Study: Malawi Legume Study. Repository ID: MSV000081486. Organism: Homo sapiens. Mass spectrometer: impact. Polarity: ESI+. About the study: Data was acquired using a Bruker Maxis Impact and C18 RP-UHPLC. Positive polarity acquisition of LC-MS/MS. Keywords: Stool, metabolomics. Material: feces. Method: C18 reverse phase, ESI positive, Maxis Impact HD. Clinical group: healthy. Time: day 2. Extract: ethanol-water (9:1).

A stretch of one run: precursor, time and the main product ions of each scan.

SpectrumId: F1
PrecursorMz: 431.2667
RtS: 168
Mz: [166.086, 168.106, 173.093, 173.127, 180.092, 193.106, 195.115, 207.113, 225.040, 229.153, 231.170, 242.017, 249.079, 256.051, 256.086, 262.193, 288.000, 306.182, 307.184, 308.082, 308.194, 310.086, 314.211, 316.132, 327.188, 331.221, 348.980, 355.196, 359.016, 369.079, 385.117, 392.731, 409.232, 410.065, 429.233, 431.265]
rel: [16, 8, 7, 7, 6, 9, 18, 9, 6, 16, 6, 8, 8, 7, 7, 13, 9, 23, 54, 7, 9, 11, 8, 11, 6, 9, 8, 6, 9, 9, 8, 6, 8, 12, 13, 100]

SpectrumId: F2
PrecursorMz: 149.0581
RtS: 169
Mz: [77.038, 105.033, 106.034, 107.948, 117.029, 127.053, 132.005, 136.020, 146.061, 149.061]
rel: [6, 21, 4, 5, 6, 6, 5, 5, 6, 100]

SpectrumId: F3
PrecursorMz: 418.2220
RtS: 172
Mz: [84.046, 84.081, 86.098, 105.033, 120.083, 130.042, 137.107, 157.051, 178.084, 192.093, 193.098, 195.114, 197.021, 207.118, 215.118, 221.131, 229.157, 235.139, 249.153, 256.049, 274.114, 276.144, 292.179, 293.149, 294.156, 295.168, 297.333, 300.142, 304.177, 335.065, 363.017, 363.132, 383.137, 399.966, 412.476, 416.222]
rel: [5, 5, 7, 4, 5, 6, 6, 4, 7, 5, 13, 5, 10, 7, 5, 7, 4, 6, 6, 7, 7, 8, 6, 23, 100, 15, 5, 5, 5, 6, 5, 5, 5, 6, 5, 11]

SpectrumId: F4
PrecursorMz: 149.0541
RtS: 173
Mz: [89.016, 91.054, 95.047, 99.026, 105.031, 106.039, 118.034, 126.935, 130.027, 130.065, 132.003, 138.040, 146.039]
rel: [41, 27, 45, 35, 100, 24, 38, 28, 38, 64, 30, 28, 43]

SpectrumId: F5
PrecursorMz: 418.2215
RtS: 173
Mz: [87.099, 124.073, 129.138, 135.104, 160.076, 166.086, 168.100, 176.105, 187.147, 193.098, 203.153, 215.123, 217.159, 220.107, 221.134, 229.134, 243.068, 249.163, 260.032, 275.130, 291.006, 291.901, 292.145, 293.144, 294.119, 294.158, 295.166, 308.141, 312.901, 333.949, 393.143, 402.238, 406.233, 412.463, 415.930, 416.219]
rel: [4, 7, 4, 4, 4, 11, 7, 4, 5, 9, 4, 4, 4, 4, 8, 4, 6, 5, 4, 7, 4, 5, 5, 9, 5, 100, 14, 4, 5, 4, 4, 4, 4, 5, 4, 7]

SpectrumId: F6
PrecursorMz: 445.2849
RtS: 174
Mz: [116.072, 124.994, 126.058, 129.099, 155.975, 157.128, 163.100, 163.121, 164.130, 176.043, 177.017, 177.139, 178.088, 180.105, 188.112, 207.113, 208.142, 221.130, 250.069, 266.978, 274.859, 278.989, 300.161, 303.071, 320.196, 321.209, 323.168, 325.099, 328.971, 340.695, 346.048, 353.187, 359.235, 380.173, 408.242, 443.760]
rel: [33, 23, 26, 22, 25, 25, 21, 19, 28, 21, 19, 29, 19, 49, 21, 22, 21, 79, 19, 24, 24, 22, 21, 24, 33, 100, 23, 21, 24, 26, 22, 21, 20, 21, 21, 22]

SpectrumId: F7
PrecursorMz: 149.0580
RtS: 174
Mz: [88.018, 105.035, 106.849, 130.005, 130.088, 132.098, 146.037, 149.061]
rel: [7, 26, 5, 4, 5, 5, 5, 100]

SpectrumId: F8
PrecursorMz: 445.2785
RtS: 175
Mz: [132.081, 141.026, 143.995, 160.076, 169.133, 174.114, 193.099, 201.107, 203.063, 204.104, 207.118, 221.128, 223.071, 256.170, 262.169, 267.050, 276.205, 287.104, 294.166, 301.214, 313.659, 317.043, 320.194, 321.203, 341.043, 345.051, 353.171, 355.046, 371.717, 385.173, 399.242, 418.247, 427.220, 441.186, 443.339, 445.282]
rel: [8, 7, 6, 8, 7, 7, 9, 6, 6, 7, 11, 13, 9, 6, 6, 6, 6, 7, 6, 7, 8, 7, 8, 12, 6, 7, 7, 7, 6, 6, 7, 6, 6, 7, 12, 100]

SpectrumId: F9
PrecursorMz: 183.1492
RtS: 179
Mz: [97.967, 103.021, 133.107, 143.999, 151.052, 156.138, 156.973, 157.982, 159.971, 162.008, 164.071, 164.113, 168.149, 172.075, 173.856, 177.955, 183.151]
rel: [7, 7, 7, 5, 7, 100, 7, 7, 18, 9, 5, 10, 10, 9, 4, 5, 53]

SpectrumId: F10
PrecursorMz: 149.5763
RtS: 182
Mz: [77.038, 86.079, 88.014, 95.047, 104.999, 105.034, 107.016, 110.012, 119.061, 122.019, 126.968, 132.004, 136.047, 146.031]
rel: [15, 11, 13, 13, 30, 100, 18, 22, 21, 24, 16, 23, 14, 27]

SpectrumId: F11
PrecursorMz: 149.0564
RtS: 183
Mz: [105.043, 106.035, 114.013, 130.067, 130.090, 131.997, 149.060]
rel: [17, 5, 4, 5, 4, 4, 100]

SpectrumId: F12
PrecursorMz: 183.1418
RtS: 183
Mz: [83.046, 86.066, 97.973, 109.098, 120.080, 128.983, 131.967, 136.072, 141.962, 156.139, 159.969, 160.971, 164.075, 177.007, 178.968]
rel: [7, 6, 7, 7, 6, 5, 7, 8, 23, 100, 10, 9, 6, 6, 7]

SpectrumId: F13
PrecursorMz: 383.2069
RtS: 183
Mz: [80.050, 138.106, 147.120, 151.076, 173.110, 176.142, 180.098, 184.086, 185.103, 186.125, 191.063, 196.096, 197.033, 199.110, 200.118, 213.128, 214.126, 217.115, 243.035, 243.097, 247.936, 257.128, 258.125, 259.133, 260.126, 260.245, 261.130, 263.087, 270.976, 276.147, 323.126, 333.046, 381.011, 381.141, 383.208]
rel: [21, 8, 7, 10, 9, 9, 22, 11, 8, 8, 7, 7, 7, 12, 13, 8, 10, 7, 12, 7, 8, 41, 14, 100, 48, 8, 23, 7, 10, 8, 8, 10, 8, 21, 43]

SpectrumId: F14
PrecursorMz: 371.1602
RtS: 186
Mz: [123.046, 124.077, 146.103, 157.952, 164.928, 181.089, 201.071, 211.063, 219.046, 229.952, 247.931, 252.062, 265.029, 286.006, 296.055, 301.108, 304.012, 311.965, 312.110, 312.942, 313.156, 317.721, 321.116, 324.945, 332.991, 338.009, 348.994, 353.151, 355.112, 355.165, 356.189, 356.861, 356.956, 360.315, 369.232, 371.163]
rel: [6, 6, 8, 6, 10, 6, 6, 8, 9, 11, 12, 8, 10, 7, 7, 14, 9, 7, 10, 7, 6, 9, 10, 8, 8, 14, 6, 7, 7, 8, 9, 8, 7, 6, 15, 100]

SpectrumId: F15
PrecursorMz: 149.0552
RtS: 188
Mz: [105.036, 105.077, 129.982, 131.977, 132.008, 137.042]
rel: [100, 27, 30, 24, 37, 28]

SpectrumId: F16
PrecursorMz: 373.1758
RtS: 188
Mz: [84.081, 105.036, 124.072, 137.099, 147.086, 149.057, 150.064, 182.950, 193.007, 204.062, 206.044, 215.002, 219.020, 233.107, 236.985, 237.084, 239.158, 243.084, 245.049, 256.042, 256.241, 271.093, 272.100, 285.004, 290.861, 295.050, 299.051, 302.154, 322.078, 323.006, 325.651, 331.155, 348.720, 350.050, 360.664, 373.176]
rel: [8, 9, 8, 11, 14, 11, 9, 14, 9, 17, 9, 9, 8, 12, 7, 7, 8, 8, 10, 7, 10, 10, 8, 9, 10, 12, 8, 9, 9, 8, 13, 8, 12, 10, 8, 100]

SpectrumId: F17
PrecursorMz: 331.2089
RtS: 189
Mz: [99.044, 111.080, 119.085, 120.077, 138.085, 145.058, 149.061, 151.072, 173.054, 189.005, 189.164, 195.080, 196.056, 199.091, 202.976, 207.090, 209.108, 223.153, 224.817, 230.947, 240.189, 245.968, 252.890, 253.197, 253.236, 265.254, 269.055, 270.965, 277.802, 303.079, 326.335, 329.069, 329.192, 329.257, 329.702, 331.209]
rel: [2, 3, 2, 2, 2, 2, 50, 2, 2, 2, 2, 2, 2, 2, 2, 2, 2, 2, 2, 2, 2, 2, 2, 2, 2, 2, 2, 2, 2, 2, 2, 2, 10, 2, 3, 100]

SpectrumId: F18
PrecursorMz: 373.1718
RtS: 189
Mz: [95.088, 105.033, 136.077, 146.061, 149.061, 167.017, 171.002, 177.010, 177.116, 193.017, 197.092, 204.061, 220.231, 232.093, 232.117, 238.046, 240.133, 243.939, 247.931, 248.115, 254.075, 271.180, 271.933, 275.076, 276.980, 286.107, 307.070, 320.090, 328.131, 332.163, 335.024, 346.939, 355.154, 369.015, 371.156, 373.174]
rel: [7, 6, 5, 5, 16, 8, 7, 6, 5, 6, 5, 16, 5, 8, 5, 5, 5, 5, 9, 6, 5, 9, 5, 5, 6, 6, 9, 5, 5, 5, 5, 6, 5, 5, 7, 100]

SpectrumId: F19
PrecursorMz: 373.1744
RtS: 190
Mz: [120.090, 126.092, 129.100, 147.112, 149.058, 167.943, 178.015, 203.090, 204.059, 213.094, 214.925, 222.113, 223.946, 236.086, 240.905, 247.932, 248.963, 255.112, 257.078, 259.157, 267.058, 297.071, 302.132, 303.974, 305.081, 305.232, 327.130, 335.212, 347.997, 350.004, 350.723, 353.230, 371.161, 371.235, 373.176]
rel: [7, 5, 5, 13, 8, 6, 7, 7, 8, 8, 5, 5, 5, 5, 7, 11, 6, 5, 6, 5, 5, 7, 6, 8, 7, 9, 14, 6, 6, 6, 7, 5, 8, 6, 100]

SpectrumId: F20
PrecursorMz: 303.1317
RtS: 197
Mz: [82.029, 97.911, 147.005, 148.043, 162.057, 163.080, 180.078, 180.103, 181.040, 181.104, 185.082, 187.101, 200.102, 208.953, 209.003, 212.100, 215.075, 215.188, 228.103, 229.141, 235.138, 240.083, 242.099, 243.024, 243.115, 245.115, 256.099, 257.100, 257.132, 276.169, 279.039, 285.131, 286.122, 301.125, 301.217, 303.131]
rel: [7, 11, 9, 11, 22, 7, 7, 47, 8, 8, 9, 8, 18, 7, 9, 9, 14, 9, 13, 8, 7, 7, 15, 9, 7, 8, 43, 13, 68, 10, 7, 32, 17, 11, 10, 100]

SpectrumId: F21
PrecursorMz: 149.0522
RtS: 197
Mz: [77.036, 81.067, 97.010, 105.034, 106.038]
rel: [27, 46, 25, 100, 14]

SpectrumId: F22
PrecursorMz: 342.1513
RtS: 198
Mz: [103.050, 125.087, 136.048, 147.062, 163.076, 173.999, 177.023, 187.023, 189.075, 200.945, 201.125, 215.088, 216.062, 217.071, 218.074, 222.944, 232.151, 236.047, 237.142, 266.082, 272.928, 276.103, 278.027, 281.078, 284.056, 290.044, 295.141, 315.193, 318.712, 323.149, 325.133, 331.858, 333.171, 339.070, 340.173, 342.149]
rel: [6, 9, 7, 8, 40, 8, 8, 7, 5, 7, 7, 5, 6, 100, 17, 6, 10, 6, 7, 5, 5, 6, 5, 7, 6, 7, 8, 7, 6, 9, 6, 7, 10, 6, 6, 86]

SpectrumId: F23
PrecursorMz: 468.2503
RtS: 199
Mz: [136.926, 157.082, 158.025, 166.084, 194.118, 211.125, 212.130, 220.098, 251.180, 253.114, 261.175, 281.131, 285.164, 309.212, 313.123, 343.168, 344.138, 344.175, 345.147, 345.181, 353.250, 354.139, 365.225, 399.295, 416.136, 432.047, 436.723, 443.900, 447.326, 450.117, 452.121, 456.704, 465.197, 465.279, 466.236, 468.250]
rel: [8, 9, 8, 8, 8, 27, 13, 9, 14, 8, 8, 16, 31, 9, 15, 17, 9, 76, 10, 38, 8, 9, 13, 10, 14, 9, 10, 9, 11, 8, 9, 8, 13, 8, 9, 100]

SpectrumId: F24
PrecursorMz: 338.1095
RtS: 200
Mz: [99.073, 121.058, 123.833, 124.076, 125.084, 130.049, 130.066, 147.066, 148.078, 151.017, 158.929, 166.090, 186.073, 187.118, 196.071, 219.113, 225.087, 229.046, 230.116, 234.997, 241.995, 255.061, 258.115, 268.111, 278.057, 297.068, 297.989, 304.106, 313.107, 315.005, 318.038, 323.669, 327.230, 336.132, 336.190, 338.106]
rel: [5, 5, 7, 4, 6, 4, 8, 6, 5, 6, 6, 9, 5, 5, 4, 5, 6, 5, 4, 6, 6, 4, 5, 4, 6, 7, 5, 5, 8, 4, 5, 7, 6, 6, 6, 100]

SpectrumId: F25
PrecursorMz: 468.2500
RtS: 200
Mz: [113.004, 124.077, 134.148, 143.108, 159.013, 163.079, 185.111, 199.074, 201.085, 203.148, 209.013, 209.126, 210.115, 216.129, 225.133, 261.187, 269.131, 280.979, 281.194, 285.160, 286.149, 296.036, 302.149, 312.090, 329.148, 337.041, 343.171, 344.173, 345.175, 346.179, 358.987, 379.712, 417.206, 456.379, 466.202, 468.250]
rel: [6, 11, 8, 6, 7, 6, 7, 7, 7, 6, 8, 9, 7, 6, 13, 7, 15, 7, 8, 34, 10, 7, 9, 6, 6, 11, 7, 100, 17, 6, 9, 6, 7, 8, 11, 100]

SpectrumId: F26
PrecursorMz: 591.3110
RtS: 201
Mz: [75.027, 107.086, 159.093, 195.966, 225.141, 232.136, 241.074, 253.108, 266.067, 271.104, 273.112, 273.156, 283.141, 284.158, 301.122, 325.146, 329.183, 343.166, 344.170, 351.059, 356.075, 365.135, 391.078, 423.039, 430.228, 442.524, 466.234, 467.233, 474.537, 517.562, 523.995, 539.198, 539.730, 576.231, 589.299, 591.318]
rel: [3, 3, 3, 3, 5, 3, 3, 4, 3, 3, 4, 3, 5, 4, 4, 3, 4, 100, 15, 4, 4, 4, 4, 4, 4, 4, 7, 4, 4, 3, 3, 5, 3, 4, 5, 49]

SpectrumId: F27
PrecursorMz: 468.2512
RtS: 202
Mz: [124.041, 125.066, 145.106, 148.050, 149.061, 177.106, 185.134, 211.122, 219.174, 224.117, 238.047, 257.067, 269.129, 270.133, 271.132, 272.004, 285.161, 297.979, 308.134, 319.997, 329.157, 331.163, 337.390, 343.165, 344.065, 344.171, 345.071, 345.127, 345.177, 376.732, 384.245, 411.266, 414.078, 426.231, 463.149, 468.250]
rel: [6, 9, 9, 6, 6, 8, 6, 12, 7, 8, 8, 7, 8, 6, 8, 8, 43, 7, 7, 10, 6, 8, 6, 42, 6, 100, 7, 7, 7, 7, 8, 6, 6, 6, 7, 74]

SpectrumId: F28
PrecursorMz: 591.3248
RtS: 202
Mz: [86.100, 142.937, 164.072, 197.114, 201.127, 225.137, 231.088, 246.031, 262.129, 269.114, 279.116, 283.141, 292.067, 303.140, 315.128, 337.108, 343.123, 343.164, 344.167, 353.097, 391.194, 400.066, 401.169, 412.996, 421.241, 431.222, 463.530, 466.236, 468.237, 513.986, 523.392, 540.087, 573.280, 584.643, 588.986, 591.317]
rel: [4, 4, 10, 4, 3, 7, 5, 3, 3, 3, 5, 5, 4, 3, 6, 6, 5, 100, 27, 4, 5, 4, 4, 4, 5, 4, 3, 8, 5, 6, 4, 4, 4, 4, 3, 27]

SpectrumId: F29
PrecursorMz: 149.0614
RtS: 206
Mz: [84.953, 105.035, 129.015, 129.098, 133.064, 136.033, 149.060]
rel: [4, 38, 6, 7, 3, 7, 100]

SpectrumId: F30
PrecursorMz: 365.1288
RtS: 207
Mz: [101.106, 116.016, 155.142, 158.092, 159.007, 160.079, 166.085, 167.084, 183.140, 197.078, 198.987, 206.112, 210.962, 215.028, 219.033, 223.124, 229.158, 233.179, 243.092, 245.122, 246.927, 247.093, 249.132, 274.219, 281.053, 292.914, 296.171, 304.682, 313.133, 322.171, 330.937, 342.179, 345.185, 348.121, 358.196, 363.165]
rel: [52, 54, 56, 60, 44, 63, 42, 40, 38, 44, 40, 46, 62, 38, 40, 71, 44, 56, 44, 100, 38, 63, 42, 62, 46, 40, 40, 50, 56, 46, 40, 48, 88, 50, 62, 52]

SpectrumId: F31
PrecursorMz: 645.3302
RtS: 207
Mz: [127.031, 147.041, 180.099, 195.095, 205.082, 237.031, 240.072, 246.959, 248.062, 257.074, 272.142, 288.021, 289.067, 293.098, 306.094, 313.111, 330.161, 352.165, 378.039, 391.154, 393.991, 398.181, 398.974, 425.659, 441.042, 450.989, 463.545, 464.560, 478.084, 486.162, 516.952, 537.670, 566.307, 624.306, 630.363, 645.338]
rel: [45, 43, 57, 48, 54, 54, 71, 45, 59, 45, 55, 43, 43, 50, 46, 61, 70, 68, 50, 45, 46, 54, 59, 48, 43, 43, 52, 43, 79, 43, 57, 46, 75, 48, 63, 100]

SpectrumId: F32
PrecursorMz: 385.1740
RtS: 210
Mz: [107.086, 124.075, 126.087, 138.027, 149.129, 150.065, 153.051, 158.038, 163.082, 173.061, 178.112, 193.052, 201.059, 209.138, 219.062, 221.053, 232.060, 237.094, 255.102, 260.088, 261.098, 265.082, 279.075, 292.072, 325.102, 326.084, 327.123, 338.037, 340.799, 341.082, 343.058, 351.031, 351.080, 355.046, 369.100, 385.170]
rel: [8, 11, 9, 10, 9, 9, 19, 9, 9, 15, 9, 37, 11, 9, 9, 10, 65, 12, 10, 25, 69, 21, 9, 10, 12, 33, 11, 9, 9, 9, 9, 9, 22, 10, 16, 100]

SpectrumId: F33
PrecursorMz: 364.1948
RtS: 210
Mz: [122.059, 124.075, 136.074, 150.054, 151.056, 154.085, 164.071, 165.080, 165.127, 192.065, 193.066, 194.123, 210.076, 238.108, 239.112, 240.113, 246.092, 259.995, 295.088, 296.163, 300.020, 303.098, 314.156, 318.143, 319.164, 322.036, 355.220, 362.174]
rel: [5, 1, 1, 21, 5, 1, 8, 1, 1, 9, 1, 1, 1, 100, 12, 2, 1, 1, 1, 1, 1, 1, 1, 1, 1, 1, 1, 1]

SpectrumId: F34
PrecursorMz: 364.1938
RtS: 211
Mz: [85.065, 94.060, 122.061, 122.095, 124.075, 136.076, 147.043, 149.076, 150.055, 151.061, 154.090, 161.066, 163.058, 164.072, 178.092, 179.085, 180.058, 184.140, 190.050, 192.065, 192.101, 201.963, 210.075, 229.126, 230.099, 238.107, 239.110, 258.134, 262.813, 286.134, 289.150, 290.164, 303.133, 317.111, 317.166, 333.130]
rel: [2, 3, 4, 2, 3, 2, 2, 2, 32, 4, 2, 2, 2, 19, 2, 2, 2, 2, 2, 6, 2, 2, 2, 2, 2, 100, 17, 2, 2, 2, 3, 4, 3, 2, 2, 2]

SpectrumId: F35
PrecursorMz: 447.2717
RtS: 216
Mz: [125.063, 147.115, 151.023, 194.096, 231.194, 234.109, 237.137, 251.971, 261.040, 267.137, 300.065, 302.112, 305.053, 309.138, 349.656, 361.968, 363.039, 369.140, 374.085, 374.277, 396.475, 399.145, 422.074, 428.160, 430.329, 431.099, 431.308, 431.338, 433.344, 439.740, 440.177, 444.269, 444.308, 445.133, 445.237, 447.272]
rel: [4, 6, 5, 4, 5, 4, 4, 4, 4, 4, 4, 5, 4, 5, 4, 5, 7, 4, 4, 4, 5, 4, 5, 5, 14, 4, 4, 4, 6, 4, 6, 4, 6, 4, 4, 100]

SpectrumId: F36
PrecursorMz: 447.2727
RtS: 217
Mz: [115.060, 116.060, 143.096, 147.049, 155.040, 175.040, 182.067, 192.101, 195.083, 197.004, 199.146, 209.135, 214.123, 230.122, 243.138, 256.166, 258.064, 273.092, 282.981, 309.174, 309.282, 321.090, 327.152, 339.130, 366.157, 371.124, 377.671, 379.240, 393.146, 408.176, 428.344, 429.325, 430.336, 431.195, 431.328, 447.275]
rel: [11, 13, 12, 11, 9, 8, 8, 10, 8, 8, 10, 9, 9, 9, 11, 11, 10, 9, 9, 9, 11, 9, 13, 10, 11, 11, 8, 10, 11, 9, 9, 13, 40, 9, 18, 100]

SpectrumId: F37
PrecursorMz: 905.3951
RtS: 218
Mz: [87.980, 166.084, 245.102, 288.126, 289.162, 325.108, 346.179, 354.191, 398.075, 421.096, 423.117, 445.027, 470.003, 475.192, 481.161, 503.695, 544.166, 562.146, 565.171, 565.390, 597.218, 598.224, 613.236, 617.221, 629.266, 661.216, 669.116, 683.307, 692.296, 705.630, 741.555, 793.624, 826.396, 867.431, 900.374, 905.400]
rel: [4, 7, 5, 4, 4, 4, 5, 4, 4, 4, 4, 5, 4, 4, 4, 6, 4, 4, 6, 4, 5, 5, 5, 4, 4, 4, 5, 4, 7, 4, 4, 6, 4, 4, 7, 100]

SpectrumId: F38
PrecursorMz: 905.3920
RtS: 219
Mz: [189.016, 219.061, 231.091, 282.154, 323.051, 337.077, 363.143, 401.116, 407.929, 434.913, 463.173, 472.145, 474.158, 483.183, 494.217, 545.147, 562.093, 577.629, 593.248, 598.220, 601.208, 622.023, 631.991, 639.161, 659.134, 679.233, 715.214, 716.226, 726.470, 739.280, 740.570, 741.331, 836.669, 889.374, 903.397, 905.399]
rel: [6, 6, 6, 8, 6, 6, 6, 7, 6, 7, 7, 6, 7, 7, 6, 7, 6, 6, 6, 8, 6, 6, 6, 9, 6, 7, 6, 6, 8, 8, 9, 8, 6, 7, 6, 100]

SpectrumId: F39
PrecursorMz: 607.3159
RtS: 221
Mz: [177.013, 212.126, 230.146, 241.047, 266.998, 271.118, 272.038, 274.917, 287.137, 289.153, 290.164, 299.132, 301.166, 302.010, 302.174, 303.130, 315.133, 317.146, 318.164, 319.158, 337.094, 343.115, 343.168, 357.184, 358.071, 358.174, 426.250, 427.214, 464.221, 482.223, 499.126, 510.271, 537.209, 587.286, 605.243, 607.319]
rel: [6, 7, 6, 7, 8, 6, 6, 7, 14, 8, 9, 9, 7, 6, 6, 6, 12, 100, 12, 7, 7, 6, 6, 7, 6, 14, 7, 6, 11, 30, 10, 6, 7, 9, 6, 49]

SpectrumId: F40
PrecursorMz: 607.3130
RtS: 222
Mz: [108.084, 125.116, 146.088, 167.047, 178.068, 209.133, 224.988, 257.134, 284.140, 287.139, 288.128, 299.141, 315.131, 317.070, 317.105, 317.150, 318.156, 343.651, 345.152, 358.185, 359.156, 384.257, 424.477, 432.529, 449.202, 464.195, 482.234, 483.220, 508.287, 526.125, 527.021, 545.215, 597.173, 599.263, 605.352, 607.320]
rel: [4, 5, 5, 5, 6, 6, 4, 5, 6, 10, 4, 6, 16, 4, 8, 100, 20, 5, 8, 5, 8, 5, 5, 4, 5, 6, 4, 6, 6, 4, 4, 5, 4, 6, 6, 28]
